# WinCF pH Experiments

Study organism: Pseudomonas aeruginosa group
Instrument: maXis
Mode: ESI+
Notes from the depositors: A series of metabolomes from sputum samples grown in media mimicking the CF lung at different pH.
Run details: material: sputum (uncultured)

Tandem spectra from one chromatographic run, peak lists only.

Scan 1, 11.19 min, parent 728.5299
123.117 11
148.076 10
189.092 10
207.100 13
221.079 10
233.079 17
235.096 22
235.131 10
237.095 12
241.072 10
271.029 11
279.088 100
280.087 14
297.097 27
307.298 14
337.275 15
338.264 14
339.290 27
340.292 10
353.160 29
354.165 13
363.282 11
555.400 12
590.545 13
679.448 14
685.430 17
686.438 10
687.438 16

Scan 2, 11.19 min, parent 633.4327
83.083 23
124.089 19
147.083 16
195.059 17
197.082 22
198.088 22
221.049 18
222.043 17
241.070 58
242.079 21
266.286 16
268.199 16
268.298 76
269.321 20
284.295 29
286.306 18
297.133 18
354.257 20
364.169 18
409.197 21
503.538 17
521.307 35
523.316 50
545.992 18
559.347 18
586.521 18
631.485 22
633.428 100

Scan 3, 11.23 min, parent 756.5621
90.976 20
135.078 14
137.130 13
146.980 12
151.057 15
160.091 12
184.073 100
211.060 12
225.057 13
260.135 16
265.264 11
279.089 19
282.060 18
283.072 14
290.138 14
295.090 12
297.105 15
299.059 12
305.211 11
305.305 13
318.100 14
337.290 12
339.284 12
345.209 13
353.156 22
516.372 14
625.371 12
697.511 17

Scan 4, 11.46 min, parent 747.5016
115.117 7
117.087 7
124.086 7
134.093 8
184.075 42
186.084 9
189.092 9
189.163 9
205.091 7
223.091 7
251.092 37
252.096 26
269.103 48
297.098 7
426.789 7
434.287 10
438.286 8
575.349 14
605.548 55
606.555 19
613.384 7
635.397 8
687.471 19
688.150 7
688.475 7
744.532 24
745.545 18
747.505 100

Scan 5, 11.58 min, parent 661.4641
129.072 13
161.098 10
166.084 10
207.068 18
208.068 11
225.075 16
226.084 11
237.113 12
243.752 11
245.204 9
268.307 10
273.218 10
291.230 22
292.237 10
399.305 11
417.286 9
437.221 10
492.554 9
498.364 10
549.359 10
603.460 9
607.395 14
617.467 11
641.319 11
654.027 10
658.559 14
659.512 13
661.464 100

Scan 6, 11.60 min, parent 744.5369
159.081 12
184.071 47
187.072 18
205.086 16
213.078 14
231.194 11
233.081 17
251.093 58
269.102 100
270.126 17
273.193 11
290.152 11
308.142 14
308.292 11
339.284 10
363.242 10
379.365 10
381.222 15
409.187 10
572.388 11
576.360 10
605.549 40
606.554 18
684.513 21
687.485 30
688.484 14
742.522 33
744.535 68

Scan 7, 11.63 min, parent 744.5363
109.104 12
136.124 12
149.045 11
184.077 20
187.074 12
205.089 31
223.097 28
225.075 12
233.081 26
242.070 19
251.091 64
252.095 17
265.257 11
269.102 100
311.112 13
363.177 19
382.222 17
401.244 11
419.238 13
475.296 11
605.549 35
607.582 12
615.462 11
635.363 22
687.483 22
688.471 21
742.523 19
744.539 69

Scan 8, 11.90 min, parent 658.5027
94.068 4
111.094 5
124.089 4
125.087 4
138.072 5
161.064 4
179.071 4
181.096 4
197.081 6
207.066 21
225.077 100
226.081 12
227.204 4
243.086 10
244.094 4
308.259 5
337.204 4
338.205 5
434.244 4
468.356 4
489.319 11
544.360 6
546.383 16
549.342 7
601.445 16
602.460 4
656.500 4
658.502 47

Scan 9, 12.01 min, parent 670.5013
89.062 15
111.138 12
177.091 12
178.141 12
190.129 11
193.121 10
211.231 13
227.956 14
267.090 13
277.120 12
319.143 9
321.210 15
321.270 12
324.324 11
334.909 13
351.225 10
487.287 10
495.258 12
556.216 10
558.378 47
558.924 15
559.374 12
576.434 12
626.550 10
629.367 13
667.347 15
667.403 14
670.503 100

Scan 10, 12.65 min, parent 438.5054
95.088 9
101.066 11
149.128 9
151.110 8
159.925 8
181.085 7
185.986 7
187.104 8
213.243 7
229.128 8
238.118 8
242.282 15
247.138 10
265.219 11
270.114 7
287.808 9
289.189 7
295.176 11
302.177 8
303.322 9
323.172 8
333.154 8
335.007 7
376.317 7
391.211 8
393.187 7
436.423 9
438.505 100

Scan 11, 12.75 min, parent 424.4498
88.076 12
109.099 12
111.077 11
142.169 11
150.025 11
159.119 12
165.130 13
179.147 16
181.096 10
184.077 12
198.092 12
198.227 13
200.198 25
212.249 13
230.252 11
237.086 12
242.247 13
254.153 12
255.177 12
257.258 13
264.220 12
283.330 11
289.257 11
311.155 10
336.355 11
382.135 12
409.478 14
424.451 100

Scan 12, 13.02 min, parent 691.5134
124.090 12
131.106 11
173.128 7
184.077 8
195.062 6
197.150 8
215.088 11
225.186 8
265.113 9
310.279 7
313.269 9
398.265 9
452.131 7
465.278 9
467.272 9
485.302 7
513.310 9
517.448 8
519.304 6
577.364 15
577.485 6
579.391 11
614.622 7
660.091 6
663.123 7
689.496 25
689.570 10
691.513 100

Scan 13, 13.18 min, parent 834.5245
104.105 14
142.945 15
147.125 17
184.070 51
229.980 20
265.164 17
282.214 16
339.289 15
361.274 31
389.381 16
446.344 18
465.243 19
474.369 26
494.559 15
606.551 18
648.614 14
652.591 16
654.577 15
689.638 38
691.704 14
747.492 100
748.493 31
749.490 17
776.585 48
778.608 19
831.591 27
832.601 43
834.521 83

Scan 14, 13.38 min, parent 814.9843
184.074 100
185.078 13
204.089 32
207.995 11
264.269 7
274.094 37
275.963 8
292.104 7
339.286 22
366.142 32
367.139 11
507.377 7
527.077 7
548.419 10
605.558 8
629.553 7
629.608 11
630.621 17
631.555 15
631.625 11
632.568 10
633.576 16
634.571 8
658.247 8
725.505 7
811.670 8
812.531 13
812.672 9

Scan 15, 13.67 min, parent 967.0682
137.097 13
166.104 12
227.884 9
246.862 11
248.900 17
258.905 14
319.686 11
324.912 15
365.159 12
373.218 10
377.934 13
407.043 10
544.817 10
618.771 10
686.346 11
692.154 11
726.806 17
735.972 12
786.722 11
805.635 12
822.936 13
874.517 25
886.130 13
922.010 100
922.087 13
923.013 17
934.800 14
937.245 11
